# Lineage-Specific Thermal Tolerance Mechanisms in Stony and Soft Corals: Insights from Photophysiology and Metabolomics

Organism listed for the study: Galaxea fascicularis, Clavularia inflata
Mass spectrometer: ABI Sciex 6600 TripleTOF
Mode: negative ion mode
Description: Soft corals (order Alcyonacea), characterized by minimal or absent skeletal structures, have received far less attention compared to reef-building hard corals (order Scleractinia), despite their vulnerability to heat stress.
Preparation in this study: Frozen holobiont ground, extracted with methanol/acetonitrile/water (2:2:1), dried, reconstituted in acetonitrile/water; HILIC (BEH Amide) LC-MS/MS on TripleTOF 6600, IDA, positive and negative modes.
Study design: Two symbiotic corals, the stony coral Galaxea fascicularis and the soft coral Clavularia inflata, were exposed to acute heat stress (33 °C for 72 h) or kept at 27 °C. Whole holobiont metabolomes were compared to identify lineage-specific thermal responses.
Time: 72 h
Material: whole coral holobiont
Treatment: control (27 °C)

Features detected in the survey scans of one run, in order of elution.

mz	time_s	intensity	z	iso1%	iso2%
273.939	187	3.5e6	-	-	-
552.309	187	3.5e6	1	35	-
133.887	187	3.2e6	1	14	-
275.936	187	3.0e6	-	-	-
303.233	187	1.9e6	-	-	-
259.990	187	1.2e6	-	-	-
268.948	187	9.5e5	-	-	-
277.119	187	9.0e5	-	-	-
159.068	187	8.6e5	-	-	-
161.842	187	8.2e5	-	-	-
125.900	187	7.9e5	-	-	-
111.031	187	7.7e5	-	-	-
618.181	187	7.5e5	-	-	-
270.945	187	6.4e5	-	-	-
155.911	188	1.2e7	-	-	-
157.908	188	1.0e7	1	14	28
98.025	188	4.4e6	-	-	-
152.937	188	2.9e6	-	-	-
178.927	188	2.7e6	-	-	-
156.912	188	2.6e6	-	-	-
168.914	188	2.5e6	-	-	-
180.924	188	2.3e6	-	-	-
118.965	188	1.9e6	-	-	-
114.020	188	1.8e6	-	-	-
205.946	188	1.6e6	-	-	-
123.902	188	1.5e6	-	-	-
184.927	188	1.5e6	-	-	-
170.911	188	1.4e6	-	-	-
139.897	188	1.3e6	-	-	-
86.001	188	9.4e5	-	-	-
137.892	188	8.7e5	-	-	-
171.832	188	8.0e5	-	-	-
138.031	188	7.9e5	-	-	-
121.041	188	7.6e5	-	-	-
141.895	188	7.5e5	-	-	-
160.868	188	7.1e5	-	-	-
91.030	189	1.3e7	-	-	-
176.981	189	3.3e6	1	14	44
182.930	189	3.3e6	-	-	-
205.000	189	3.2e6	-	-	-
192.959	189	2.7e6	-	-	-
135.895	189	2.7e6	-	-	-
154.934	189	2.2e6	-	-	-
436.283	189	2.0e6	-	-	-
169.834	189	1.6e6	-	-	-
167.837	189	1.5e6	-	-	-
132.900	189	1.3e6	-	-	-
230.997	189	1.1e6	-	-	-
112.922	189	1.1e6	-	-	-
209.082	189	1.0e6	-	-	-
159.845	189	9.1e5	-	-	-
161.995	189	7.7e5	-	-	-
120.962	189	7.4e5	-	-	-
183.068	189	7.3e5	-	-	-
163.840	189	6.9e5	-	-	-
156.931	189	6.5e5	-	-	-
99.020	189	1.3e7	-	-	-
246.990	189	1.7e6	-	-	-
248.987	189	1.3e6	-	-	-
132.057	189	9.7e5	-	-	-
522.393	189	9.3e5	-	-	-
85.001	189	8.9e5	-	-	-
208.000	189	6.7e5	-	-	-
193.000	189	6.1e5	-	-	-
82.041	190	5.2e6	-	-	-
226.972	190	1.3e6	-	-	-
136.976	190	1.2e6	-	-	-
110.961	190	9.0e5	-	-	-
256.945	190	9.0e5	-	-	-
276.995	191	3.9e6	1	20	16
412.985	191	2.9e6	-	-	-
508.378	191	2.5e6	1	36	-
655.519	191	2.3e6	1	35	-
279.970	191	2.3e6	-	-	-
153.067	191	2.2e6	-	-	-
292.973	191	1.9e6	-	-	-
582.414	191	1.5e6	-	-	-
155.866	191	1.1e6	-	-	-
302.986	191	9.2e5	-	-	-
85.001	191	8.8e5	-	-	-
268.929	191	7.8e5	-	-	-
151.015	191	1.1e7	1	7	-
134.036	191	2.3e6	-	-	-
216.987	191	2.0e6	-	-	-
153.869	191	1.6e6	-	-	-
255.233	191	1.4e6	-	-	-
124.004	191	7.6e5	-	-	-
551.383	192	1.2e7	1	33	6
544.354	192	7.8e6	1	30	35
87.020	192	7.5e6	-	-	-
126.970	192	7.4e6	-	-	-
105.046	192	2.9e6	-	-	-
95.025	192	2.5e6	-	-	-
119.036	192	1.8e6	-	-	-
91.030	193	1.3e7	-	-	-
99.020	193	1.3e7	-	-	-
106.041	193	1.1e7	-	-	-
627.487	193	2.8e6	1	44	-
580.399	193	2.6e6	1	39	-
506.362	193	2.0e6	-	-	-
476.351	193	1.6e6	-	-	-
142.041	193	1.4e6	-	-	-
423.288	193	1.2e6	-	-	-
71.279	193	6.7e5	-	-	-
208.063	193	6.2e5	-	-	-
110.036	193	6.1e6	-	-	-
120.057	193	2.5e6	-	-	-
629.502	193	9.6e5	-	-	-
427.138	193	8.4e5	-	-	-
506.326	193	7.0e5	-	-	-
136.023	193	6.6e5	-	-	-
480.346	194	1.1e7	1	24	-
554.383	194	6.4e6	1	32	5
500.278	194	2.5e6	1	35	-
299.034	194	2.1e6	-	-	-
537.367	194	2.0e6	-	-	-
462.335	194	1.5e6	-	-	-
530.338	194	1.5e6	-	-	-
133.052	194	1.5e6	-	-	-
121.004	194	1.2e6	-	-	-
213.026	195	1.8e6	-	-	-
229.003	195	1.7e6	-	-	-
82.041	195	5.2e6	-	-	-
939.512	195	7.6e5	1	53	-
79.030	196	9.4e6	-	-	-
118.041	196	2.3e6	-	-	-
540.367	196	2.0e6	1	33	-
103.030	196	6.3e5	-	-	-
478.294	197	5.1e6	1	27	-
117.021	197	2.4e6	-	-	-
164.047	197	9.0e5	-	-	-
117.046	197	6.4e5	-	-	-
192.030	197	1.7e6	-	-	-
160.025	197	1.5e6	-	-	-
434.304	197	1.1e6	-	-	-
548.320	198	7.2e5	-	-	-
439.391	198	7.0e5	-	-	-
452.315	199	5.7e6	1	24	-
109.004	199	2.2e6	-	-	-
106.005	199	1.4e6	-	-	-
143.071	199	1.1e6	-	-	-
173.047	199	6.6e5	-	-	-
425.375	200	5.1e6	1	27	-
671.514	200	3.6e6	1	40	-
136.052	200	1.2e6	-	-	-
657.498	201	1.1e7	1	45	9
427.138	201	6.2e5	-	-	-
411.359	201	3.4e6	1	26	-
115.051	201	2.8e6	-	-	-
195.067	201	1.8e6	-	-	-
438.299	201	1.5e6	-	-	-
643.483	202	1.5e6	1	47	-
397.344	203	8.7e6	1	28	-
86.025	203	1.3e6	-	-	-
283.264	203	6.6e5	-	-	-
480.310	203	9.4e5	-	-	-
264.055	203	7.6e5	-	-	-
317.078	203	7.2e5	-	-	-
113.036	204	2.5e6	-	-	-
122.000	204	1.8e6	-	-	-
301.041	204	1.1e6	-	-	-
258.955	204	7.8e5	-	-	-
317.019	204	6.6e5	-	-	-
907.571	204	2.1e6	1	62	17
143.071	205	6.9e5	-	-	-
494.222	205	6.4e5	-	-	-
99.020	206	1.3e7	-	-	-
879.539	206	1.1e6	1	55	-
479.326	206	1.0e6	-	-	-
725.375	206	1.0e6	-	-	-
174.043	206	9.5e5	-	-	-
893.555	206	7.5e5	-	-	-
450.335	206	6.6e6	1	28	-
309.101	206	1.5e6	-	-	-
486.250	206	1.3e6	-	-	-
436.320	208	1.5e6	-	-	-
73.041	208	8.4e5	-	-	-
230.024	208	8.2e5	-	-	-
239.059	208	6.3e5	-	-	-
256.023	208	3.6e6	-	-	-
258.020	208	1.3e6	-	-	-
112.004	208	7.2e5	-	-	-
106.041	209	1.0e7	-	-	-
306.120	209	8.5e6	1	15	-
82.030	209	3.8e6	-	-	-
231.087	209	1.5e6	-	-	-
259.013	209	8.8e5	-	-	-
263.114	209	7.2e5	-	-	-
190.036	210	1.6e6	-	-	-
912.605	210	9.3e5	1	50	-
196.029	210	6.6e5	-	-	-
653.376	211	1.7e6	1	37	-
82.041	212	5.8e6	-	-	-
79.030	212	8.6e6	-	-	-
245.078	212	2.3e6	-	-	-
397.135	212	2.1e6	-	-	-
671.329	212	1.9e6	1	34	-
415.146	212	1.8e6	-	-	-
709.322	212	8.3e5	-	-	-
201.021	212	7.0e5	-	-	-
122.025	213	1.2e7	1	10	-
673.344	213	5.7e6	1	37	21
94.981	213	3.1e6	-	-	-
236.991	213	2.4e6	1	16	-
699.360	213	1.1e6	1	42	-
733.365	213	1.1e6	-	-	-
79.957	213	8.8e5	-	-	-
264.036	214	1.3e6	-	-	-
280.014	214	9.8e5	-	-	-
252.970	214	6.2e5	-	-	-
78.035	214	7.6e5	-	-	-
469.401	215	1.5e6	-	-	-
82.041	216	5.3e6	1	5	-
94.005	216	6.6e5	-	-	-
106.041	216	1.1e7	1	6	-
93.009	216	7.5e6	-	-	-
90.010	216	6.5e6	1	6	-
82.030	216	3.4e6	-	-	-
122.036	216	2.3e6	-	-	-
467.386	216	1.1e6	-	-	-
455.386	217	5.9e6	1	28	-
564.367	218	1.3e7	1	30	6
325.108	218	5.6e6	1	13	-
449.304	218	2.3e6	1	25	-
465.370	218	1.4e6	-	-	-
151.026	218	1.0e6	-	-	-
423.288	218	7.3e5	-	-	-
216.981	218	7.2e5	-	-	-
490.331	218	6.2e5	-	-	-
99.020	218	1.2e7	-	-	-
241.119	218	3.4e6	-	-	-
124.052	218	2.5e6	-	-	-
260.077	218	9.7e5	-	-	-
267.047	218	9.6e5	-	-	-
229.083	218	7.4e5	-	-	-
148.052	218	6.3e5	-	-	-
333.073	219	2.8e6	1	18	-
599.359	219	1.0e6	-	-	-
550.352	220	3.4e6	1	26	-
439.354	220	2.5e6	-	-	-
182.930	220	9.8e5	-	-	-
155.911	220	9.2e5	-	-	-
201.021	220	6.7e5	-	-	-
90.010	220	5.9e6	-	-	-
157.908	220	6.4e5	-	-	-
536.336	222	1.6e6	-	-	-
191.056	222	1.4e6	-	-	-
162.839	222	1.0e6	-	-	-
160.842	222	9.4e5	-	-	-
109.041	223	2.6e6	-	-	-
250.120	223	1.3e6	-	-	-
571.328	223	8.3e5	-	-	-
82.030	224	3.5e6	-	-	-
240.135	224	1.1e6	-	-	-
99.020	224	1.2e7	-	-	-
267.074	224	4.5e6	1	10	-
411.323	224	7.8e5	-	-	-
399.323	226	1.0e7	1	23	-
196.029	226	1.2e6	-	-	-
292.104	226	9.1e5	-	-	-
114.056	227	9.3e5	-	-	-
439.304	227	7.6e5	-	-	-
231.062	227	6.5e5	-	-	-
187.010	230	3.0e6	1	15	17
202.987	230	2.7e6	-	-	-
344.999	230	7.8e5	-	-	-
169.995	230	6.2e5	-	-	-
197.808	230	1.1e7	-	-	-
195.811	230	8.5e6	-	-	-
199.805	230	5.1e6	-	-	-
160.842	230	1.7e6	-	-	-
162.839	230	1.5e6	-	-	-
240.088	230	9.6e5	-	-	-
308.089	230	8.5e5	-	-	-
481.294	231	7.5e5	-	-	-
123.020	231	7.4e5	-	-	-
96.057	232	1.1e6	-	-	-
120.009	232	1.1e6	-	-	-
152.039	233	2.9e6	-	-	-
472.234	233	8.6e5	-	-	-
191.046	233	7.1e5	-	-	-
80.917	233	7.0e5	-	-	-
119.061	234	6.4e5	-	-	-
181.062	234	1.4e6	-	-	-
1079.781	234	6.4e5	-	-	-
96.045	235	9.4e5	-	-	-
137.072	235	8.2e5	-	-	-
510.320	236	5.0e6	1	26	-
160.041	236	9.0e5	-	-	-
423.288	236	1.7e6	-	-	-
85.006	237	1.9e6	-	-	-
194.906	237	8.0e5	-	-	-
599.320	238	9.9e5	-	-	-
87.020	239	6.1e6	-	-	-
231.062	239	1.3e6	-	-	-
136.991	240	7.1e6	1	7	-
112.015	240	3.8e6	-	-	-
239.071	240	3.5e6	-	-	-
80.965	240	3.1e6	-	-	-
152.039	240	2.8e6	-	-	-
279.003	240	2.5e6	1	21	21
232.042	240	1.9e6	-	-	-
197.013	240	1.3e6	-	-	-
356.980	240	1.2e6	-	-	-
436.992	240	1.1e6	1	29	35
201.021	240	8.5e5	-	-	-
585.341	240	7.2e5	-	-	-
234.039	240	6.7e5	-	-	-
294.981	240	2.2e6	-	-	-
259.061	240	1.2e6	-	-	-
353.139	240	1.1e6	-	-	-
372.958	240	7.0e5	-	-	-
191.020	241	1.2e6	-	-	-
421.015	241	7.2e5	-	-	-
90.010	242	5.8e6	-	-	-
156.067	242	1.9e6	-	-	-
82.041	243	5.2e6	-	-	-
169.062	244	1.6e6	-	-	-
228.147	244	9.7e5	-	-	-
187.036	244	6.4e5	-	-	-
87.020	245	5.5e6	-	-	-
151.051	245	1.3e6	-	-	-
386.086	245	9.9e5	-	-	-
413.105	245	6.7e5	-	-	-
236.068	246	2.9e6	1	10	-
124.040	246	1.2e6	-	-	-
166.051	246	7.4e5	-	-	-
197.808	248	1.1e7	-	-	-
195.811	248	9.0e6	-	-	-
199.805	248	5.3e6	-	-	-
112.040	248	4.6e6	1	6	-
116.929	248	3.2e6	-	-	-
212.057	248	2.5e6	-	-	-
235.073	248	1.6e6	-	-	-
160.842	248	1.5e6	-	-	-
166.015	248	1.4e6	-	-	-
162.839	248	1.3e6	-	-	-
201.802	248	1.1e6	-	-	-
290.115	248	8.6e5	-	-	-
99.020	249	1.1e7	-	-	-
112.015	249	3.9e6	-	-	-
82.030	249	3.5e6	-	-	-
183.016	249	1.2e6	-	-	-
243.992	250	7.0e5	-	-	-
116.929	251	3.7e6	-	-	-
87.020	252	5.4e6	-	-	-
112.015	252	3.6e6	-	-	-
82.030	252	3.1e6	-	-	-
90.010	253	3.1e6	-	-	-
106.041	254	8.8e6	-	-	-
341.999	254	1.5e6	1	26	-
301.027	254	1.0e6	-	-	-
99.020	255	1.1e7	-	-	-
379.004	256	7.2e5	1	40	-
195.811	256	8.7e6	-	-	-
167.013	256	2.1e6	-	-	-
98.025	257	8.2e6	1	5	-
227.006	257	3.4e6	-	-	-
160.842	257	1.5e6	-	-	-
162.839	257	1.4e6	-	-	-
140.010	257	1.1e6	-	-	-
259.013	257	7.8e5	-	-	-
112.015	258	3.3e6	-	-	-
256.059	258	2.2e6	-	-	-
122.976	258	1.1e6	-	-	-
258.057	258	7.6e5	-	-	-
168.015	259	1.0e6	-	-	-
194.906	259	2.1e6	-	-	-
328.045	260	7.3e5	-	-	-
107.025	261	2.2e6	-	-	-
151.015	261	1.9e6	-	-	-
94.030	261	1.7e6	-	-	-
124.004	261	8.5e5	-	-	-
166.037	263	8.3e5	-	-	-
82.041	263	4.6e6	-	-	-
168.034	264	4.2e6	-	-	-
164.072	264	1.1e6	-	-	-
99.020	265	1.1e7	-	-	-
152.996	265	2.2e6	-	-	-
78.919	265	6.2e5	-	-	-
91.030	266	9.7e6	-	-	-
82.041	267	5.2e6	-	-	-
116.929	267	4.8e6	-	-	-
117.929	267	6.3e5	-	-	-
303.233	267	1.1e7	-	-	-
405.278	267	9.1e6	-	-	-
160.842	267	8.9e6	-	-	-
162.839	267	8.8e6	-	-	-
235.072	267	8.5e6	-	-	-
212.056	267	8.3e6	-	-	-
166.015	267	7.8e6	-	-	-
528.260	267	7.3e6	-	-	-
238.036	267	6.2e6	-	-	-
167.035	267	5.7e6	-	-	-
201.802	267	5.3e6	-	-	-
470.255	267	5.2e6	-	-	-
284.078	267	4.5e6	-	-	-
223.036	267	4.4e6	-	-	-
308.089	267	4.2e6	-	-	-
209.057	267	4.1e6	-	-	-
